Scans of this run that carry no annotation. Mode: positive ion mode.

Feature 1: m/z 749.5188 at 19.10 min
tall (above 25% of base peak): [128.955 149.134 151.149 200.962 206.156 207.155 217.096 221.185 226.952 267.087 360.327 361.336 365.137 441.120 469.922 474.840 540.676 545.397 565.293 710.637 745.522 747.597]

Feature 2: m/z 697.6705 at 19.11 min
tall (above 25% of base peak): [360.324]
medium (5-25%): [126.953 142.939 150.970 158.962 294.942 307.955 323.085 356.224 361.330 362.327 427.026 427.869 498.906 557.909 561.447 562.136 632.418 632.803 634.868 683.584 694.455]

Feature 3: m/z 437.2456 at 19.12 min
tall (above 25% of base peak): [100.074 123.948 125.103 177.085 187.102 282.272 283.283 294.996 298.905 301.139 320.865 321.016 325.332 335.301 341.356 358.356 369.275 371.165 394.249 417.284 421.362 422.243]

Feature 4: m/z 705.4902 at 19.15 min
tall (above 25% of base peak): [158.962 217.104 226.948 294.946 362.923 430.908 702.857]
medium (5-25%): [209.060 216.927 226.045 275.061 311.027 337.394 347.181 455.334 456.877 498.897 519.479 687.520 702.943 703.491 703.602]

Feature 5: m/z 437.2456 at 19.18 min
tall (above 25% of base peak): [121.101 129.159 129.984 134.091 181.065 217.106 301.219 301.302 303.893 305.150 307.114 315.150 319.306 356.251 357.355 358.353 369.153 374.877 381.282 398.212 423.246 434.210]

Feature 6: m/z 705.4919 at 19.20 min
tall (above 25% of base peak): [60.010 158.963 173.080 226.948 395.214 430.903 431.930 494.565 566.900]
medium (5-25%): [199.119 207.049 217.080 219.111 447.226 492.067 498.889 659.451 686.635 687.658 688.643 702.539 702.590]

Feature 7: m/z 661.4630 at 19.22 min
tall (above 25% of base peak): [97.040 139.856 158.969 175.030 180.017 224.843 225.133 227.207 246.166 321.189 426.746 524.913 529.354 575.397 591.483 591.875 594.381 644.522 645.611 646.617 659.458 659.606]

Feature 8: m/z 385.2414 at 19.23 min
tall (above 25% of base peak): [102.958 140.863 202.991 215.044 217.109 219.901 232.976 252.948 340.306 380.078 383.153 383.271 383.310]
medium (5-25%): [252.869 287.113 383.206]

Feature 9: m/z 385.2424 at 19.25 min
tall (above 25% of base peak): [97.097 141.032 172.115 217.114 221.222 247.905 287.130 316.695 317.915 374.352 382.993 383.272 383.314]

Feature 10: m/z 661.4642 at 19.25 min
tall (above 25% of base peak): [107.960 158.960 174.031 209.084 217.106 218.107 478.407 485.372 505.440 510.323 511.317 536.956 572.537 589.389 605.541 620.486 643.578 658.568 658.682 659.402 659.492 659.589]

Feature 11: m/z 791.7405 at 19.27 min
tall (above 25% of base peak): [121.031 150.811 158.965 223.754 266.183 270.968 288.127 294.937 301.146 301.205 430.922 455.313 504.995 528.900 541.424 574.523 679.899 734.517 749.726 762.236 788.625 789.714]

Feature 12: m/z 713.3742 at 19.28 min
tall (above 25% of base peak): [226.952]
medium (5-25%): [63.955 100.065 127.914 158.965 184.898 198.977 217.105 218.924 227.943 279.121 294.927 311.941 401.311 455.259 510.853 575.062 644.490 647.552 710.141 710.985 711.602]

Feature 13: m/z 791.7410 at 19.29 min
tall (above 25% of base peak): [140.965 158.966 219.147 226.953 265.957 301.137 301.209 304.973 306.887 339.279 381.280 443.384 450.994 455.306 456.319 515.876 532.354 732.658 741.157 770.540 787.640 789.712]

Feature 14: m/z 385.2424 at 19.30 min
tall (above 25% of base peak): [189.118 217.101 249.148 253.319 267.869 287.133 288.118 307.376 315.231 339.213 365.263 366.679 369.945 371.221 383.191 383.273 383.322]

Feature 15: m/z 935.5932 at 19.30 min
tall (above 25% of base peak): [217.102 226.949 243.943 373.349 449.267 454.912 587.656 655.497 657.340 658.352 659.156 659.350 667.352 681.355 931.918 933.717 933.768 933.809]
medium (5-25%): [116.915 185.091 803.148 931.234]

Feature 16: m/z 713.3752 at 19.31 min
tall (above 25% of base peak): [158.960 226.949]
medium (5-25%): [107.868 149.131 156.985 217.100 227.003 227.949 293.154 301.207 303.120 331.106 499.914 507.145 577.378 609.391 647.536 671.524 680.149 680.402 711.462 711.629]

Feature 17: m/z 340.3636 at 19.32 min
tall (above 25% of base peak): [101.111 102.088 130.834 142.122 165.166 172.124 178.062 183.131 205.078 205.192 215.216 227.258 242.238 252.047 263.273 276.273 301.147 321.324 322.317 338.230 338.336 338.392]

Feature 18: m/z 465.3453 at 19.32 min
tall (above 25% of base peak): [47.990 102.090 107.082 137.125 143.989 147.120 149.135 158.956 163.103 163.144 191.174 219.216 289.156 295.305 301.286 383.329 395.322 405.301 407.383 414.245 427.281 463.334]

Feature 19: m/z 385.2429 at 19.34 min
tall (above 25% of base peak): [108.940 157.010 159.104 164.915 172.110 227.093 252.876 291.711 302.050 315.182 325.315 329.019 341.364 360.429 382.309 383.212 383.268 383.308]

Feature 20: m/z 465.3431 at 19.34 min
tall (above 25% of base peak): [56.892 93.076 126.894 135.119 149.128 151.111 158.026 158.967 161.134 163.146 175.140 191.184 201.161 226.934 276.885 325.236 329.713 399.164 399.210 405.320 462.372 463.357]

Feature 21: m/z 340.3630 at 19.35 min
tall (above 25% of base peak): [338.339]
medium (5-25%): [78.975 102.090 104.904 125.131 135.119 149.135 150.090 163.151 195.878 205.186 210.249 214.213 228.857 229.182 263.754 265.208 266.132 282.146 295.712 301.199 303.296]

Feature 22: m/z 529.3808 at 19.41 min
tall (above 25% of base peak): [107.047 146.016 183.157 226.950 249.135 255.130 294.927 297.215 377.191 393.211 460.425 465.345 466.337 469.290 483.360 517.957 521.801 525.833 526.282 526.828 527.152 527.403]

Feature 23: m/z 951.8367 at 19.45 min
tall (above 25% of base peak): [66.883 121.083 211.084 216.101 217.102 226.944 236.948 270.979 329.257 359.145 404.922 437.923 467.392 477.945 510.880 512.091 574.180 615.325 749.485 795.376 813.371 949.806]

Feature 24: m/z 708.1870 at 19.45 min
tall (above 25% of base peak): [173.078 213.753 226.946 705.466 706.459]
medium (5-25%): [69.915 104.084 285.919 294.933 300.277 311.292 328.914 362.919 419.952 426.840 431.379 437.186 664.962 686.610 686.724 687.643 705.703]

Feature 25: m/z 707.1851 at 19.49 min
tall (above 25% of base peak): [226.950 362.924 418.779 690.797 705.483 705.517]
medium (5-25%): [122.054 216.930 250.032 344.900 366.380 430.899 431.914 432.920 439.179 459.236 492.388 538.656 578.885 590.527 643.087 705.685]

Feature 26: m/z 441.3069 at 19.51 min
tall (above 25% of base peak): [80.947 167.141 191.187 207.029 214.825 219.226 238.040 273.034 315.159 338.118 338.674 356.356 371.165 372.167 391.206 396.419 398.944 401.301 423.378 432.336 432.382 438.240]

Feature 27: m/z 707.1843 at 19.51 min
tall (above 25% of base peak): [113.006 158.964 226.950 241.053 267.035 269.954 289.136 494.824 543.030 638.485 683.150 686.618 704.661 704.798 705.121 705.477 705.658]
medium (5-25%): [107.081 238.132 517.155 593.471 672.937]

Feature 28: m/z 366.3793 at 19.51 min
tall (above 25% of base peak): [366.375]
medium (5-25%): [44.984 97.017 99.118 109.105 158.965 163.149 168.145 212.193 226.216 237.223 240.241 245.988 268.305 283.287 301.139 332.338 349.345 351.368 364.188 364.260 364.341]

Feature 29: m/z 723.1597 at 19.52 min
tall (above 25% of base peak): [129.983 173.080 178.027 226.951 305.860 318.889 340.266 385.143 385.235 397.387 430.906 441.313 469.918 479.281 569.356 634.878 663.617 685.458 686.457 687.970 721.426 721.476]

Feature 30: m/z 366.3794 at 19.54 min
tall (above 25% of base peak): [95.088 100.073 110.053 149.017 156.136 160.969 177.162 268.265 282.279 296.302 298.974 300.981 310.316 319.190 323.217 324.313 326.061 331.327 349.237 349.339 349.365 364.249]

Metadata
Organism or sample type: Peltigera hymenina (lichen)
Instrument: maXis
Study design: Surface scrapes from 110 spots of a single Peltigera lichen piece were extracted and analysed by LC-MS/MS to map small molecules and assign them to the microbial producers. The runs are spatial samples of one specimen, with no treatment groups.
Material: lichen surface scrape
Method: UHPLC C18, Maxis Q-TOF, positive ESI
Extract: 50:50 acetonitrile/water
Data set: Peltigera sp Lichen Average Surface Scrape
